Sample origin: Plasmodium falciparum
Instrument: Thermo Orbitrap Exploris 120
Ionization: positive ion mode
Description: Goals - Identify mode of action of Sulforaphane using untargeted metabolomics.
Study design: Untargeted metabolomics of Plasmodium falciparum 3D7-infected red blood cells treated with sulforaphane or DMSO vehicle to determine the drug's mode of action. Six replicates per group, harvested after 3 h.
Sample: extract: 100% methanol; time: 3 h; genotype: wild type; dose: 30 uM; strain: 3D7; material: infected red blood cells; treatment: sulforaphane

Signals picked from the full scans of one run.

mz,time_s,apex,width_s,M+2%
880.592,248,5.0e5,68,-
190.147,248,4.1e5,9,-
114.091,248,3.2e5,13,-
727.546,248,3.1e5,5,-
818.709,248,2.7e5,10,-
662.572,249,2.0e6,63,-
747.607,249,1.9e6,106,-
358.368,249,1.6e6,60,-
758.606,249,1.6e6,65,-
725.532,249,1.4e6,57,-
755.576,249,6.1e5,19,-
783.638,249,4.2e5,16,-
757.595,249,3.7e5,39,-
601.518,249,3.0e5,20,-
577.519,251,8.5e5,71,-
758.222,251,6.2e5,58,-
614.563,251,4.0e5,24,-
194.118,251,3.3e5,8,-
538.162,251,3.3e5,9,-
79.021,252,2.1e6,9,-
87.177,252,1.2e6,27,-
190.148,252,4.2e5,14,-
760.221,252,3.4e5,8,-
90.291,253,5.6e5,8,-
239.139,253,3.0e5,6,-
72.081,254,1.3e6,36,-
213.123,254,3.1e5,9,-
81.731,254,1.8e6,10,-
664.588,254,1.1e6,15,-
754.573,254,1.0e6,19,-
85.395,254,4.5e5,77,-
794.590,254,2.8e5,6,-
748.619,255,8.9e5,26,-
631.622,255,3.4e5,15,-
82.729,256,6.9e5,59,-
804.638,256,5.9e5,47,-
760.694,256,3.8e5,6,-
621.601,256,3.6e5,13,-
87.959,256,2.6e5,54,-
817.652,257,1.6e6,97,-
214.091,257,9.7e5,52,-
117.139,258,2.0e6,105,-
755.542,258,2.8e5,14,-
339.289,259,6.6e5,42,-
113.107,259,4.0e5,38,-
1028.789,259,3.7e5,38,-
640.589,260,2.0e6,46,-
788.567,260,1.9e6,6,-
81.731,260,1.8e6,43,-
761.542,260,1.7e6,16,-
720.588,260,1.2e6,56,-
761.529,260,7.2e5,7,-
760.475,260,4.8e5,10,-
787.557,260,4.3e5,14,-
626.571,260,4.2e5,26,-
759.224,260,3.8e5,49,-
222.112,260,3.1e5,24,-
837.686,260,2.9e5,16,-
745.622,260,2.5e5,5,-
642.594,261,3.3e5,8,-
871.757,261,3.1e5,8,-
624.556,261,2.8e5,8,-
520.508,261,2.7e5,9,-
82.953,262,8.9e5,9,-
765.609,262,8.3e5,48,-
90.291,262,5.5e5,6,-
687.200,262,3.2e5,7,-
783.607,262,2.8e5,10,-
79.838,263,1.5e6,85,-
781.593,263,1.2e6,73,-
603.534,263,6.6e5,34,-
745.619,263,3.8e5,23,-
705.590,264,1.2e6,17,-
95.060,264,5.8e5,56,-
824.653,264,3.6e5,25,-
686.202,265,5.9e5,13,-
190.147,265,3.1e5,14,-
774.659,265,2.6e5,7,-
772.621,266,2.0e6,101,-
90.067,266,6.6e5,25,-
84.846,266,5.5e5,80,-
749.625,266,5.0e5,24,-
621.601,266,4.4e5,12,-
632.525,266,2.8e5,9,-
1031.809,266,2.6e5,8,-
87.848,267,1.7e6,104,-
665.591,267,4.5e5,25,-
693.525,267,3.2e5,6,-
780.590,268,2.3e6,89,-
803.636,268,2.0e6,89,-
815.637,268,1.7e6,80,-
646.614,268,1.3e6,70,-
224.128,268,6.2e5,98,-
778.623,268,3.5e5,14,-
90.410,269,2.5e6,36,-
792.629,269,1.3e6,58,-
84.734,269,1.0e6,89,-
82.953,269,8.3e5,6,-
760.462,269,3.8e5,20,-
776.641,269,2.7e5,22,-
752.526,269,2.5e5,10,-
784.639,269,2.5e5,6,-
650.635,270,3.6e5,27,-
760.669,271,8.6e5,7,-
788.705,271,5.0e5,6,-
823.605,271,3.3e5,10,-
745.622,271,2.9e5,28,-
133.133,272,3.4e5,56,-
717.563,272,2.6e5,10,-
647.617,273,8.9e5,33,-
703.545,273,4.4e5,49,-
760.220,273,3.5e5,12,-
130.086,274,3.7e5,38,-
90.410,275,2.6e6,5,-
82.953,275,7.4e5,8,-
314.280,275,6.0e5,40,-
145.097,275,2.8e5,16,-
649.632,275,1.7e6,75,-
634.650,275,4.2e5,29,-
760.476,275,2.7e5,6,-
832.242,276,3.5e5,36,-
239.139,276,2.6e5,12,-
74.060,276,2.5e5,5,-
112.087,277,6.6e5,50,-
630.618,277,6.3e5,59,-
795.610,277,3.6e5,23,-
698.255,277,3.5e5,37,-
578.522,277,3.0e5,53,-
538.520,277,2.8e5,14,-
194.118,277,2.5e5,21,-
734.526,278,4.4e5,8,-
186.124,278,3.8e5,53,-
179.034,278,2.7e5,17,-
754.572,279,8.4e5,26,-
760.513,279,6.0e5,8,-
89.071,279,3.6e5,8,-
604.538,279,3.1e5,16,-
782.605,280,5.2e5,34,-
162.149,280,4.5e5,36,-
650.645,280,2.5e5,24,-
145.134,280,2.5e5,5,-
190.148,280,2.5e5,19,-
720.550,281,2.2e6,26,-
716.560,281,3.8e5,6,-
841.577,281,3.1e5,8,-
614.564,281,2.6e5,14,-
700.526,282,2.9e5,7,-
777.616,283,5.6e5,17,-
769.592,283,2.7e5,15,-
774.636,284,1.4e6,91,-
748.619,284,8.6e5,62,-
761.647,284,6.9e5,36,-
131.118,285,3.7e5,17,-
128.071,285,3.4e5,37,-
783.607,285,2.6e5,26,-
89.071,286,3.4e5,8,-
818.664,286,1.6e6,86,-
777.618,286,6.8e5,16,-
790.681,287,3.8e5,6,-
693.525,287,2.9e5,91,-
185.128,288,6.4e5,83,-
145.134,288,3.0e5,20,-
790.673,288,2.8e5,14,-
755.542,288,2.7e5,7,-
81.045,289,2.3e6,36,-
760.548,289,1.4e6,20,-
734.527,289,3.5e5,6,-
699.257,290,2.7e5,46,-
537.166,291,6.3e5,5,-
417.198,291,4.8e5,35,-
279.093,291,3.3e5,24,-
687.200,291,2.9e5,34,-
1031.808,293,3.6e5,13,-
81.045,294,2.0e6,5,-
760.526,295,8.9e5,12,-
119.052,295,2.6e5,9,-
788.597,297,2.4e6,17,-
1030.804,297,4.6e5,14,-
625.236,297,3.5e5,17,-
754.574,298,5.8e5,22,-
921.774,301,4.4e5,41,-
90.746,301,3.6e5,39,-
813.734,301,3.5e5,10,-
102.128,302,2.5e5,6,-
761.542,304,7.9e5,35,-
890.817,304,2.9e5,59,-
72.081,305,8.6e5,47,-
259.202,305,5.6e5,56,-
883.611,305,3.3e5,60,-
841.577,305,3.1e5,52,-
734.527,305,2.8e5,12,-
845.740,305,2.8e5,15,-
884.770,305,2.5e5,6,-
777.618,307,4.9e5,14,-
728.523,307,2.4e5,34,-
837.686,308,2.7e5,39,-
87.519,308,4.2e5,53,-
847.759,308,3.9e5,55,-
820.738,308,2.5e5,25,-
81.045,309,2.5e6,13,-
